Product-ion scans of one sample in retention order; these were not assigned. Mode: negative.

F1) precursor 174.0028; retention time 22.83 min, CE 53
- 61.9882, Intensität 100
- 71.0990, Intensität 9
- 91.9726, Intensität 11
- 103.8603, Intensität 10

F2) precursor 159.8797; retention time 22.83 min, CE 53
- 57.9755, Intensität 60
- 60.3117, Intensität 58
- 77.8666, Intensität 80
- 88.4883, Intensität 60
- 91.9756, Intensität 100
- 110.5650, Intensität 82
- 141.8691, Intensität 95

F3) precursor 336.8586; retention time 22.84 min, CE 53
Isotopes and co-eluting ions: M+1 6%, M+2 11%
- 87.1745, Intensität 72
- 101.7081, Intensität 74
- 103.5136, Intensität 100
- 169.9774, Intensität 83
- 219.0044, Intensität 84
- 219.8167, Intensität 96
- 260.5718, Intensität 82
- 293.5243, Intensität 78

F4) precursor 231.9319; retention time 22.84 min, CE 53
- 53.5093, Intensität 76
- 55.1443, Intensität 84
- 60.7352, Intensität 78
- 65.7696, Intensität 81
- 80.8653, Intensität 92
- 81.9999, Intensität 80
- 159.3023, Intensität 100

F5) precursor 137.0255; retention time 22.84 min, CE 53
- 63.0501, Intensität 17
- 91.9767, Intensität 19
- 93.0354, Intensität 100

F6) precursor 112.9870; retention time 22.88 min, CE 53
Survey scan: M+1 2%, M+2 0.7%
- 53.1953, Intensität 12
- 56.4046, Intensität 12
- 58.2157, Intensität 13
- 60.2011, Intensität 13
- 68.9959, Intensität 100

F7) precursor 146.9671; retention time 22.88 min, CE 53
- 58.9588, Intensität 14
- 61.9883, Intensität 100
- 74.9542, Intensität 4
- 87.9259, Intensität 49
- 102.9498, Intensität 42
- 103.9212, Intensität 11
- 105.9371, Intensität 6
- 116.8436, Intensität 4
- 123.9477, Intensität 9

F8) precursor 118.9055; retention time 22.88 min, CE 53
- 51.6098, Intensität 85
- 56.7976, Intensität 90
- 62.1661, Intensität 84
- 67.2167, Intensität 79
- 67.8112, Intensität 79
- 70.2395, Intensität 100
- 86.5700, Intensität 94

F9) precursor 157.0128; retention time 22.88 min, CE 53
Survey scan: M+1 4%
- 53.9562, Intensität 28
- 61.0221, Intensität 32
- 81.0297, Intensität 30
- 89.0253, Intensität 100
- 91.9752, Intensität 34

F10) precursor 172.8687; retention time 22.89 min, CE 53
- 55.7170, Intensität 67
- 74.6696, Intensität 80
- 77.1890, Intensität 84
- 83.7835, Intensität 75
- 103.9621, Intensität 75
- 113.5131, Intensität 81
- 128.8798, Intensität 100
- 170.9926, Intensität 78

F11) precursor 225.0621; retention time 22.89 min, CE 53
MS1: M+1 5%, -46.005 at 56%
- 53.2387, Intensität 66
- 63.7417, Intensität 68
- 65.4600, Intensität 84
- 107.0196, Intensität 79
- 201.3364, Intensität 100

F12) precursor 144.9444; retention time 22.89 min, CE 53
- 70.1477, Intensität 72
- 71.7817, Intensität 65
- 74.1992, Intensität 77
- 90.5701, Intensität 73
- 91.9736, Intensität 100
- 140.3889, Intensität 91

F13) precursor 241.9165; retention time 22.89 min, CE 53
- 74.8184, Intensität 83
- 77.7251, Intensität 75
- 114.0943, Intensität 94
- 225.7413, Intensität 100

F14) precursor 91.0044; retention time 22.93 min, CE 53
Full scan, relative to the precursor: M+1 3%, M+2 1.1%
- 53.9861, Intensität 94
- 62.0087, Intensität 98
- 62.0119, Intensität 100
- 75.0861, Intensität 90

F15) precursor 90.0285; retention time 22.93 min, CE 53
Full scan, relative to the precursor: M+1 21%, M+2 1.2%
- 60.8737, Intensität 4
- 62.4012, Intensität 5
- 67.0336, Intensität 4
- 72.0176, Intensität 4
- 90.0285, Intensität 100

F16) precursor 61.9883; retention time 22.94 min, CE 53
- 61.9883, Intensität 100

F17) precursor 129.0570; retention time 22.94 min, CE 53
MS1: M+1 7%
- 53.5219, Intensität 50
- 53.5547, Intensität 58
- 56.4192, Intensität 54
- 71.5550, Intensität 54
- 84.6759, Intensität 74
- 84.9438, Intensität 100
- 90.5919, Intensität 57

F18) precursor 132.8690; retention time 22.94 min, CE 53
- 51.7173, Intensität 7
- 52.4701, Intensität 7
- 69.0976, Intensität 8
- 70.7958, Intensität 7
- 71.5206, Intensität 8
- 71.7534, Intensität 7
- 132.8692, Intensität 100

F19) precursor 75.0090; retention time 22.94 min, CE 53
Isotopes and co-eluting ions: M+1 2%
- 50.8342, Intensität 11
- 53.2483, Intensität 10
- 53.6553, Intensität 12
- 59.5649, Intensität 12
- 75.0091, Intensität 100

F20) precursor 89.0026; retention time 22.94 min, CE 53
- 71.0140, Intensität 100
- 87.0095, Intensität 69

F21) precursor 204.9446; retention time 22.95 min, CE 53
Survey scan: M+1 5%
- 59.0138, Intensität 78
- 84.9284, Intensität 66
- 91.9720, Intensität 93
- 92.0840, Intensität 64
- 122.0294, Intensität 100
- 125.9137, Intensität 69
- 175.9569, Intensität 75

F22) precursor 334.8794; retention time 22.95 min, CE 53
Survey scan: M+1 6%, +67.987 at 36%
- 52.2960, Intensität 42
- 55.5266, Intensität 51
- 62.4258, Intensität 44
- 91.9753, Intensität 100
- 111.7025, Intensität 58
- 118.4147, Intensität 55
- 330.2729, Intensität 62

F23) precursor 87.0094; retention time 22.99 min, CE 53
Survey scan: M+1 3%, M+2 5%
- 70.7462, Intensität 22
- 73.5068, Intensität 18
- 75.4465, Intensität 18
- 76.6982, Intensität 22
- 79.6999, Intensität 20
- 87.0095, Intensität 100

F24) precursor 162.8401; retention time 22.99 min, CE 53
- 52.6798, Intensität 12
- 53.6287, Intensität 11
- 54.5167, Intensität 13
- 104.4725, Intensität 15
- 105.6656, Intensität 14
- 146.3328, Intensität 15
- 162.8400, Intensität 100

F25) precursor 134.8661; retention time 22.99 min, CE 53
- 51.3568, Intensität 7
- 53.2170, Intensität 9
- 57.1373, Intensität 8
- 58.5270, Intensität 8
- 61.5747, Intensität 8
- 63.6239, Intensität 8
- 69.5696, Intensität 9
- 71.1410, Intensität 9
- 83.3728, Intensität 9
- 91.9742, Intensität 10
- 99.6114, Intensität 9
- 129.8377, Intensität 10
- 134.8667, Intensität 100

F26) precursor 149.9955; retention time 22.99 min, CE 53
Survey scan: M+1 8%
- 52.2032, Intensität 74
- 65.4698, Intensität 81
- 71.1430, Intensität 90
- 110.6619, Intensität 92
- 149.9961, Intensität 100

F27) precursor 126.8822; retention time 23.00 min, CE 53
- 82.9467, Intensität 70
- 108.8465, Intensität 30
- 126.8825, Intensität 100

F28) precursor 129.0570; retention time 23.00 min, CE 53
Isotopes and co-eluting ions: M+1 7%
- 50.9520, Intensität 44
- 51.5403, Intensität 40
- 53.2723, Intensität 46
- 56.2723, Intensität 40
- 63.1587, Intensität 40
- 85.0663, Intensität 100
- 91.2432, Intensität 51
- 91.9743, Intensität 59
- 108.3723, Intensität 54
- 111.6083, Intensität 50
- 114.1910, Intensität 62

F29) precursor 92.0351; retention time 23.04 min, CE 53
- 51.6919, Intensität 7
- 71.4123, Intensität 8
- 78.3403, Intensität 8
- 79.1464, Intensität 9
- 81.7826, Intensität 10
- 87.6412, Intensität 9
- 89.4790, Intensität 9
- 92.0352, Intensität 100

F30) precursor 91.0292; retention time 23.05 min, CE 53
- 57.8259, Intensität 34
- 59.3922, Intensität 33
- 91.0296, Intensität 100

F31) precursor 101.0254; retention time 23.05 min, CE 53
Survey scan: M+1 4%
- 51.6976, Intensität 82
- 63.0480, Intensität 100
- 77.8102, Intensität 86

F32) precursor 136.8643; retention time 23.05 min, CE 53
- 52.0405, Intensität 24
- 93.0355, Intensität 100
- 132.9160, Intensität 27
- 136.8640, Intensität 80

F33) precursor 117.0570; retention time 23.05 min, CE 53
- 75.8914, Intensität 68
- 99.9269, Intensität 100
- 102.9830, Intensität 72
- 117.0570, Intensität 96

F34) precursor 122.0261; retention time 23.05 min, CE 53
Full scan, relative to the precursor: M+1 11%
- 53.7339, Intensität 26
- 64.1878, Intensität 34
- 71.5327, Intensität 32
- 81.2749, Intensität 35
- 84.6907, Intensität 33
- 94.0306, Intensität 100
- 122.0261, Intensität 67

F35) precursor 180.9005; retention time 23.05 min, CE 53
- 50.6784, Intensität 39
- 51.9219, Intensität 48
- 60.2478, Intensität 55
- 64.6582, Intensität 45
- 91.9743, Intensität 100
- 97.7082, Intensität 55
- 118.2698, Intensität 53
- 124.8933, Intensität 71

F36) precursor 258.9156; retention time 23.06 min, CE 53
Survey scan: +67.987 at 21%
- 51.2144, Intensität 62
- 51.5715, Intensität 66
- 51.5742, Intensität 76
- 55.1471, Intensität 94
- 67.1147, Intensität 73
- 78.8956, Intensität 82
- 80.3608, Intensität 88
- 103.8530, Intensität 90
- 126.5450, Intensität 100
- 174.9315, Intensität 91

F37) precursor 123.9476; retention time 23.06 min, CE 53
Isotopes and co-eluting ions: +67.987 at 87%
- 56.5882, Intensität 27
- 85.2104, Intensität 28
- 87.9260, Intensität 100
- 98.1734, Intensität 33
- 102.7461, Intensität 30
- 119.5088, Intensität 38
- 123.9483, Intensität 83

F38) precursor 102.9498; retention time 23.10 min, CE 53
- 57.0344, Intensität 68
- 59.0137, Intensität 100
- 91.9751, Intensität 52

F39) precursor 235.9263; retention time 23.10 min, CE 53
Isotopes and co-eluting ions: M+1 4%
- 86.5471, Intensität 73
- 91.9756, Intensität 100
- 179.1358, Intensität 83

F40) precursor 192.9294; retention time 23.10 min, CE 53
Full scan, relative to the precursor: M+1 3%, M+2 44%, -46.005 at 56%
- 60.4635, Intensität 76
- 80.3400, Intensität 86
- 91.9762, Intensität 97
- 100.2831, Intensität 88
- 109.9170, Intensität 88
- 111.0379, Intensität 77
- 128.4935, Intensität 85
- 142.3310, Intensität 100

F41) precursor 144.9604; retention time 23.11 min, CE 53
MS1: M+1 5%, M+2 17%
- 66.5263, Intensität 100
- 84.7934, Intensität 81
- 95.5768, Intensität 88
- 120.8145, Intensität 86

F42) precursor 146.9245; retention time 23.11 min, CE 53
- 52.0110, Intensität 4
- 58.9588, Intensität 10
- 61.9883, Intensität 100
- 73.0453, Intensität 4
- 87.9258, Intensität 22
- 91.9724, Intensität 5
- 91.9771, Intensität 5
- 99.8950, Intensität 4
- 102.9498, Intensität 25
- 105.9373, Intensität 5
- 123.9478, Intensität 12

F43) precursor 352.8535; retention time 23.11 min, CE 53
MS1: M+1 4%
- 54.3629, Intensität 74
- 56.6525, Intensität 77
- 66.8171, Intensität 96
- 76.2945, Intensität 85
- 109.0463, Intensität 99
- 142.3158, Intensität 87
- 197.9810, Intensität 100

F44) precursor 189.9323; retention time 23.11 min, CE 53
- 61.9883, Intensität 100
- 66.1696, Intensität 21
- 76.8698, Intensität 21
- 87.5568, Intensität 33
- 143.8658, Intensität 34
- 172.1893, Intensität 30

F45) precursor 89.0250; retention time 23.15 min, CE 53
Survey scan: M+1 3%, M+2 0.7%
- 71.0139, Intensität 3
- 87.0095, Intensität 2
- 89.0251, Intensität 100

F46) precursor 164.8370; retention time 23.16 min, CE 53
- 84.6611, Intensität 27
- 91.2681, Intensität 28
- 92.5264, Intensität 28
- 102.8895, Intensität 30
- 118.7644, Intensität 34
- 153.2657, Intensität 32
- 164.8375, Intensität 100

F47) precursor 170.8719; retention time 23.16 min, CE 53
- 51.0091, Intensität 36
- 54.1118, Intensität 33
- 126.8821, Intensität 100

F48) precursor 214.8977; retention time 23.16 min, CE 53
- 50.7987, Intensität 48
- 53.1022, Intensität 50
- 67.8119, Intensität 61
- 91.4826, Intensität 60
- 114.0530, Intensität 58
- 122.8959, Intensität 100
- 160.5248, Intensität 65

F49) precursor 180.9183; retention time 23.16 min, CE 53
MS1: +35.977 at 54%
- 87.3867, Intensität 72
- 110.0427, Intensität 61
- 124.8926, Intensität 100
- 136.3139, Intensität 64
- 144.1988, Intensität 65

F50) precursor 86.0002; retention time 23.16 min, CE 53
- 59.0671, Intensität 88
- 67.4152, Intensität 69
- 67.4424, Intensität 75
- 86.0003, Intensität 100

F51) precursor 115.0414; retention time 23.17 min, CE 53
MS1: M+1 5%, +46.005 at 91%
- 50.1845, Intensität 76
- 94.3737, Intensität 100

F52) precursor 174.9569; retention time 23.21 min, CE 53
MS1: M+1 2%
- 58.9387, Intensität 14
- 78.9403, Intensität 13
- 90.9723, Intensität 34
- 118.9676, Intensität 100
- 144.0864, Intensität 18
- 146.9625, Intensität 98
- 163.8250, Intensität 15

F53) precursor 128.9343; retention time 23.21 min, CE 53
- 57.8172, Intensität 74
- 61.4123, Intensität 83
- 65.5930, Intensität 94
- 73.8476, Intensität 69
- 77.8983, Intensität 78
- 84.9435, Intensität 100

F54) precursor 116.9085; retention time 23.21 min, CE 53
- 57.0020, Intensität 32
- 71.0503, Intensität 45
- 73.0296, Intensität 49
- 84.0922, Intensität 38
- 91.9763, Intensität 52
- 99.9268, Intensität 100

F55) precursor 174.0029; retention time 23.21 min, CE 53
- 58.6178, Intensität 9
- 61.9882, Intensität 100
- 69.2198, Intensität 7
- 89.0253, Intensität 9
- 89.4780, Intensität 8
- 92.0069, Intensität 7
- 99.1876, Intensität 9

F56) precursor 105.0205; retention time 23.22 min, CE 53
- 54.6771, Intensität 75
- 71.8623, Intensität 100
- 77.7056, Intensität 79
- 97.8898, Intensität 86

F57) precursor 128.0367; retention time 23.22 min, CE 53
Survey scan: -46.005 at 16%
- 52.0270, Intensität 72
- 59.8992, Intensität 83
- 61.2841, Intensität 100
- 69.4311, Intensität 77
- 80.6814, Intensität 95
- 87.6412, Intensität 86

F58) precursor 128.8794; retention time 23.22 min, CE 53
- 62.7047, Intensität 69
- 84.9436, Intensität 100
- 105.9489, Intensität 87
- 108.5698, Intensität 78
- 128.8794, Intensität 99

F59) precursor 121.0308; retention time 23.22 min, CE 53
- 50.0780, Intensität 14
- 69.4558, Intensität 15
- 87.4383, Intensität 16
- 112.1393, Intensität 17
- 121.0311, Intensität 100

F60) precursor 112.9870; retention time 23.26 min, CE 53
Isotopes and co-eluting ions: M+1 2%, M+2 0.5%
- 50.5229, Intensität 11
- 61.7630, Intensität 12
- 68.9958, Intensität 100
- 76.6331, Intensität 12
- 79.2747, Intensität 12
- 83.3891, Intensität 16
- 91.5085, Intensität 14
- 100.8450, Intensität 13

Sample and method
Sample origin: Rattus norvegicus
Mass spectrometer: Thermo Q Exactive Orbitrap
Study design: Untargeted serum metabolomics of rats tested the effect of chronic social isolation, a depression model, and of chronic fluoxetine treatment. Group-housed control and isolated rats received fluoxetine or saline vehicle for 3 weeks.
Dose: 15 mg/kg/day
Time: 3 weeks treatment
Health: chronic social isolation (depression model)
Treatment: fluoxetine
Material: serum
Data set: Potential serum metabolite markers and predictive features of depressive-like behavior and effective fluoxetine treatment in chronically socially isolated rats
